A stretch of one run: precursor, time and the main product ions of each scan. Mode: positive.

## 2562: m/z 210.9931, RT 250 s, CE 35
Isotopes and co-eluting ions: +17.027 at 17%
95.0851 | 1000; 43.0177 | 858; 55.0539 | 658; 67.0538 | 624; 93.0696 | 572; 164.9284 | 492; 181.9559 | 489; 187.1874 | 449; 48.9510 | 374; 102.8803 | 368

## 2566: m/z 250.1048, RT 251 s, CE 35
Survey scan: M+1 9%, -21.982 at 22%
114.0658 | 1000; 44.0493 | 152

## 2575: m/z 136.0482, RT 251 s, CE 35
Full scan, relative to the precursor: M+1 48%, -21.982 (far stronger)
50.7255 | 1000; 67.8426 | 891; 78.8442 | 697; 80.5169 | 690; 40.4785 | 680; 78.3057 | 646; 93.4256 | 641; 59.6263 | 629; 78.6721 | 595; 45.4702 | 589; 67.6147 | 586; 82.0894 | 574

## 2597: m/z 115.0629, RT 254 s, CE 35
44.0493 | 1000; 45.0526 | 763; 45.0463 | 114; 43.0289 | 78; 115.0628 | 74

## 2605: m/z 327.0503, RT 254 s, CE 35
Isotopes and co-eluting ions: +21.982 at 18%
114.0657 | 1000

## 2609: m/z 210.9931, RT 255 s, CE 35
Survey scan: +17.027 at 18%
55.0540 | 1000; 43.0177 | 580; 61.0790 | 559; 95.0851 | 541; 81.0696 | 523; 87.8739 | 515; 139.8182 | 468; 49.0623 | 442

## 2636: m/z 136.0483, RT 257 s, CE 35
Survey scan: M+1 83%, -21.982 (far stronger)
96.1034 | 1000; 59.2254 | 966; 110.6100 | 965; 129.5119 | 955; 132.0015 | 936; 107.4298 | 934; 86.4655 | 870; 109.3205 | 858; 59.6952 | 841; 49.2581 | 840; 113.7021 | 836; 55.7054 | 833

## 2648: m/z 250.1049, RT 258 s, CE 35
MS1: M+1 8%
114.0658 | 1000; 44.0493 | 151

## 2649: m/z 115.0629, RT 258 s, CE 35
44.0493 | 1000; 45.0526 | 735; 45.0463 | 108; 43.0289 | 80; 115.0629 | 79

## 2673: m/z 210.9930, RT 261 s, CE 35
43.0177 | 1000; 81.0695 | 986; 67.0540 | 935; 95.0850 | 791; 95.0602 | 654; 57.0696 | 648; 55.0540 | 638; 159.9917 | 618; 109.1006 | 569; 50.9856 | 553; 104.9143 | 502; 42.9118 | 487

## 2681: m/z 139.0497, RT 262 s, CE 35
139.0500 | 1000; 48.9316 | 999; 58.9846 | 992; 69.0415 | 901

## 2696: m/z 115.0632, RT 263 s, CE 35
44.0493 | 1000; 45.0526 | 670; 45.0463 | 111; 43.0289 | 74; 115.0628 | 73

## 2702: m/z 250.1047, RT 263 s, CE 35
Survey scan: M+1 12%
114.0657 | 1000; 44.0493 | 147

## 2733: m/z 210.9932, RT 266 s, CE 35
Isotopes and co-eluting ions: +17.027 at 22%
95.0852 | 1000; 43.0177 | 930; 67.0540 | 881; 81.0696 | 865; 55.0541 | 690; 83.0853 | 635; 149.1399 | 498; 62.0281 | 493

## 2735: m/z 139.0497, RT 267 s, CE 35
44.2402 | 1000; 50.7260 | 866; 73.3634 | 819; 121.8135 | 771; 42.7553 | 764; 121.0407 | 764; 104.6524 | 747; 79.2099 | 736; 68.3853 | 728; 53.1320 | 719; 49.7552 | 654

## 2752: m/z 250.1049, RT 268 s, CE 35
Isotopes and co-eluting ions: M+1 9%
114.0658 | 1000; 44.0493 | 146

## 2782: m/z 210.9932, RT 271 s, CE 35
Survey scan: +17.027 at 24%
95.0853 | 1000; 43.0177 | 747; 55.0539 | 673; 81.0696 | 657; 67.0539 | 617; 91.0540 | 519; 54.9621 | 516; 95.0602 | 484; 111.8672 | 480; 93.0699 | 461; 107.0851 | 445; 120.1264 | 418; 41.0383 | 417; 163.1218 | 407; 97.8971 | 386

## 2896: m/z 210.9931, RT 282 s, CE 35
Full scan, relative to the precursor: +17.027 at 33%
43.0177 | 1000; 95.0853 | 851; 81.0696 | 843; 67.0539 | 596; 55.0540 | 559; 70.0649 | 521; 151.1225 | 407; 105.0330 | 384; 79.0541 | 382; 93.0698 | 364; 51.0644 | 364; 83.0853 | 344

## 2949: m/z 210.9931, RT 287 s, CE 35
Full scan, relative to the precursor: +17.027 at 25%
55.0540 | 1000; 95.0852 | 908; 67.0540 | 768; 81.0696 | 619; 43.0177 | 594; 79.0540 | 480; 83.0852 | 457; 57.0696 | 399; 59.0602 | 390; 193.1327 | 340; 153.8060 | 322; 161.0554 | 314; 90.8786 | 312; 77.0045 | 293; 109.1012 | 287; 54.9278 | 276

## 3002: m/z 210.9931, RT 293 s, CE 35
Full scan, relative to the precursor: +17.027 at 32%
55.0541 | 1000; 43.0177 | 957; 67.0540 | 898; 95.0852 | 794; 81.0697 | 644; 69.0697 | 583; 70.0649 | 533; 151.1227 | 496; 142.0835 | 449; 123.1577 | 448; 51.0221 | 431; 155.0130 | 422; 117.9728 | 419; 209.0439 | 406; 116.8351 | 399; 57.0695 | 385

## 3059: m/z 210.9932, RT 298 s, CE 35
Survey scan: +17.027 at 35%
81.0696 | 1000; 55.0541 | 618; 43.0178 | 615; 67.0541 | 589; 95.0854 | 502; 151.1229 | 451; 102.0700 | 437; 82.0524 | 388; 57.0697 | 380; 81.0446 | 373; 69.0696 | 366; 93.0693 | 361

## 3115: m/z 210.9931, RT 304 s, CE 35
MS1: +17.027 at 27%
43.0177 | 1000; 67.0541 | 975; 81.0696 | 926; 55.0540 | 857; 95.0852 | 743; 59.0602 | 636; 69.0696 | 613; 71.0489 | 567; 81.0444 | 547; 136.1749 | 543; 182.8145 | 542; 51.0361 | 501; 192.0879 | 482; 144.0318 | 435

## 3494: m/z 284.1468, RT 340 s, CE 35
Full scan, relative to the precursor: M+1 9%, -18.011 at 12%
59.0601 | 1000; 152.0562 | 224

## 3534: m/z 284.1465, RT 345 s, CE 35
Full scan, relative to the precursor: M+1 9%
59.0601 | 1000; 152.0563 | 222; 85.0281 | 47

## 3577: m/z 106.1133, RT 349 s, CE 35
106.1101 | 1000; 60.0806 | 897; 101.4367 | 751; 49.4490 | 747; 99.7165 | 731; 55.7953 | 692; 48.4249 | 683

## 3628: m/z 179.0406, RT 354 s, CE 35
73.0281 | 1000; 45.0333 | 856; 75.9016 | 522; 57.0872 | 514; 124.8306 | 504; 158.2045 | 456

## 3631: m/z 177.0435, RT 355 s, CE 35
134.0959 | 1000; 45.0333 | 563; 44.0494 | 541; 55.0279 | 433; 102.0322 | 413; 160.1753 | 411; 95.0964 | 409; 61.0378 | 403

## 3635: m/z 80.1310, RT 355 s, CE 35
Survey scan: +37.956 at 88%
80.1306 | 1000; 62.0979 | 818; 62.0884 | 633; 44.0463 | 275; 50.7249 | 150; 71.4051 | 150; 47.3809 | 139; 65.3314 | 139; 49.1908 | 136; 40.3182 | 122; 45.4918 | 121; 47.3291 | 115; 40.5124 | 110

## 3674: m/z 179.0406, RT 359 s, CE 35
73.0280 | 1000; 120.0806 | 798; 48.9839 | 512; 112.8547 | 502; 103.9809 | 493; 95.8786 | 482

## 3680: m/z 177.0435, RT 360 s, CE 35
45.0333 | 1000; 134.0961 | 629; 54.0299 | 456; 48.9446 | 445

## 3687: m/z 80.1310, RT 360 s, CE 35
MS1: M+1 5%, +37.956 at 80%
62.0884 | 1000; 44.0462 | 383; 60.0743 | 305; 44.9417 | 211

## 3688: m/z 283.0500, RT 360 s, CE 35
178.2852 | 1000; 50.7257 | 372; 203.4250 | 263; 189.4069 | 252; 127.4000 | 251; 50.8907 | 250; 103.5164 | 231; 93.0938 | 230; 78.7922 | 227; 54.9260 | 224; 116.3424 | 221; 79.4186 | 221; 108.6694 | 220; 155.6498 | 216; 110.6467 | 216; 92.4102 | 214; 88.7992 | 213; 62.4016 | 212

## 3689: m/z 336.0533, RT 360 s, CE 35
71.0368 | 1000; 219.0483 | 739; 89.0594 | 734; 185.2338 | 668; 177.8855 | 653; 95.9472 | 617; 127.0752 | 608; 210.2404 | 510

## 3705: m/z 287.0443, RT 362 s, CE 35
62.7383 | 1000; 178.2857 | 949; 65.0685 | 870; 254.4155 | 861; 94.6339 | 849; 48.3824 | 833; 276.9767 | 814; 106.7216 | 770; 150.2035 | 736; 154.4963 | 736; 50.9082 | 701; 102.6996 | 694

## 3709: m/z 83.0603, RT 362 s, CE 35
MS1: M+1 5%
42.0336 | 1000; 83.0600 | 50

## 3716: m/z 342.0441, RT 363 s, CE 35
178.2901 | 1000; 50.7252 | 176; 178.2811 | 161; 207.1592 | 112; 90.6702 | 108; 317.4496 | 103; 248.5217 | 102; 80.2378 | 99; 79.4869 | 98; 63.4364 | 94; 75.1861 | 92; 58.6317 | 91; 207.3269 | 89; 69.6159 | 86

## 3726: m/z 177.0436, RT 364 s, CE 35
83.2719 | 1000; 119.9287 | 950; 174.9823 | 900; 42.1660 | 863; 42.9043 | 839; 68.1289 | 834; 101.6013 | 829; 45.6087 | 824; 157.7429 | 818; 94.1677 | 805; 52.4678 | 787; 50.7245 | 773

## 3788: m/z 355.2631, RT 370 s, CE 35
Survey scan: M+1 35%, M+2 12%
59.0602 | 1000; 120.8746 | 820; 317.7845 | 808; 159.1161 | 711; 147.1167 | 683; 296.1945 | 681; 253.1036 | 663; 165.9828 | 598; 305.2914 | 596; 160.0719 | 591; 102.9335 | 575

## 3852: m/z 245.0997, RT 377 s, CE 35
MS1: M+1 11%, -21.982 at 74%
245.0990 | 1000; 125.0344 | 374; 103.1338 | 180; 112.0505 | 171; 44.9351 | 170; 69.9841 | 157; 52.0100 | 153; 86.9817 | 142

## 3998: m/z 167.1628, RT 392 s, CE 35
121.0837 | 1000; 104.0572 | 334; 94.0729 | 72; 79.0539 | 50; 92.0572 | 34

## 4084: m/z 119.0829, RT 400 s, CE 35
59.0682 | 1000; 58.0649 | 660; 60.0761 | 562; 59.0727 | 384

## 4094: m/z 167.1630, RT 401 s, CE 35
121.0837 | 1000; 104.0572 | 341; 42.0336 | 97; 94.0728 | 64; 79.0539 | 49; 167.1625 | 41; 92.0572 | 40; 121.1571 | 38

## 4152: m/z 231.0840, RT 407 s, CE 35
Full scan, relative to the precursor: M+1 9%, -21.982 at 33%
231.0836 | 1000; 227.8780 | 408; 101.0156 | 379; 135.9946 | 306; 51.0002 | 285

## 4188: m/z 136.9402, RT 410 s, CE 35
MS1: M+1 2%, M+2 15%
73.8868 | 1000; 59.3943 | 952; 85.3414 | 926; 102.1699 | 908; 59.4154 | 903; 94.0648 | 901

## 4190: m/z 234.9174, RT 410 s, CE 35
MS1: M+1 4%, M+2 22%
86.0961 | 1000; 136.9397 | 864; 58.0649 | 36

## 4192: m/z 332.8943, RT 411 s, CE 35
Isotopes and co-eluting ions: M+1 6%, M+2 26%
136.9398 | 1000

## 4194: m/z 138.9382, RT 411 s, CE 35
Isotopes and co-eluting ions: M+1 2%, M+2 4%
40.9611 | 1000

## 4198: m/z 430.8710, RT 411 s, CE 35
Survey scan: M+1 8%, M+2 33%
136.9399 | 1000; 234.9170 | 342

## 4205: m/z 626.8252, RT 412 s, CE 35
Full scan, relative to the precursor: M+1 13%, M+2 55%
136.9400 | 1000; 234.9171 | 678; 332.8939 | 368

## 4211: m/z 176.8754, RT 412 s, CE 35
176.8749 | 1000; 54.9685 | 100; 69.9250 | 91; 45.0332 | 87

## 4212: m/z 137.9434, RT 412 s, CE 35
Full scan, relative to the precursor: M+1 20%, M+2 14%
50.7258 | 1000; 136.3752 | 667; 40.4355 | 632; 50.1553 | 627; 47.8472 | 594; 41.3476 | 589; 63.6726 | 574; 87.4219 | 556; 46.9615 | 549; 86.8638 | 516; 43.5604 | 509

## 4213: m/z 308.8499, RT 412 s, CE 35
112.8953 | 1000; 136.9397 | 43

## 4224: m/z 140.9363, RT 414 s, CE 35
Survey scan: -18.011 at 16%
40.9611 | 1000

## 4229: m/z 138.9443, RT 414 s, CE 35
40.9611 | 1000

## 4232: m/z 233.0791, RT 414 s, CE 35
149.6017 | 1000; 149.6142 | 804; 149.6254 | 696; 64.6525 | 620; 92.0057 | 583; 81.4918 | 553; 52.5928 | 535; 58.2419 | 517; 149.6375 | 476; 57.2717 | 464; 64.2511 | 443; 45.8731 | 433

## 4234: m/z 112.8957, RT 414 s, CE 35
112.8953 | 1000; 96.0551 | 313; 44.0493 | 193; 69.0444 | 142; 69.0333 | 133

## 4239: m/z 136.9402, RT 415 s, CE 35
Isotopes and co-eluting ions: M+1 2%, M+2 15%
50.7256 | 1000; 130.2711 | 743; 65.3842 | 708; 72.3955 | 662; 49.9066 | 605; 103.7109 | 594; 69.0907 | 572; 51.8436 | 568; 62.4911 | 563; 132.2292 | 557; 89.0954 | 554; 94.3652 | 547

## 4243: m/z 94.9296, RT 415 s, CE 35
94.9292 | 1000; 54.0336 | 414; 68.0493 | 175; 67.0540 | 155; 78.9930 | 118; 40.0010 | 117; 89.0366 | 116

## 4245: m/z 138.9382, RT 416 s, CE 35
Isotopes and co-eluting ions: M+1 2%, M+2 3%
40.9611 | 1000

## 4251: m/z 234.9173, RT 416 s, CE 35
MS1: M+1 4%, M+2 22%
86.0961 | 1000; 136.9397 | 101; 58.0648 | 41

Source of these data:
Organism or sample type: Homo sapiens
Acquired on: Thermo Orbitrap Fusion Lumos Tribrid
Treatment: CD19 CAR T cell therapy
Time: day 28 after CAR T infusion
Material: bone marrow serum
Method: HILIC positive
Clinical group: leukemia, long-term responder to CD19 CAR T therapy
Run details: sample source: Bone marrow serum
Study: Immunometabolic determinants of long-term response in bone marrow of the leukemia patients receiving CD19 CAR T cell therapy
